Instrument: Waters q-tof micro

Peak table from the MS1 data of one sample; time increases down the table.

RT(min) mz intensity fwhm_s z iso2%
8.18 858.785 1.6e3 2 - -
8.18 979.844 2.1e3 2 - -
8.18 957.864 1.7e3 2 - -
8.18 1053.928 2.2e3 3 1 35
8.18 935.797 1.9e3 5 - -
8.18 937.832 1.4e3 2 1 -
8.19 940.833 5.0e3 7 - -
8.19 937.843 1.5e3 3 1 -
8.19 936.836 1.4e3 2 - -
8.19 900.732 3.8e3 4 1 -
8.19 890.836 1.4e3 2 - -
8.19 910.819 1.0e4 3 1 -
8.19 603.535 3.1e3 4 - -
8.20 916.803 2.3e3 5 - -
8.20 1005.875 1.5e3 2 - -
8.20 949.758 7.0e3 15 - -
8.20 959.872 1.9e3 3 - -
8.20 916.779 1.5e3 2 - -
8.20 877.094 2.2e3 1 - -
8.20 604.541 2.1e3 3 - -
8.21 912.825 2.2e3 4 - -
8.21 901.831 1.6e3 1 - -
8.22 577.520 1.1e4 3 1 15
8.22 874.720 2.8e3 3 - -
8.22 960.826 2.6e3 3 - -
8.22 889.788 2.3e3 4 1 -
8.22 916.819 1.5e3 2 - -
8.23 833.771 1.9e3 2 - -
8.23 889.752 1.6e3 3 - -
8.23 933.885 1.4e3 1 - -
8.23 926.747 1.4e3 2 - -
8.24 828.790 1.9e3 2 - -
8.24 958.886 1.7e3 2 - -
8.24 551.504 8.7e3 3 1 9
8.25 866.801 1.2e4 3 1 10
8.25 978.835 2.6e3 4 1 -
8.25 941.850 1.7e3 1 - -
8.26 858.786 5.4e3 2 - -
8.26 960.801 4.4e3 1 - -
8.26 888.806 1.8e3 2 - -
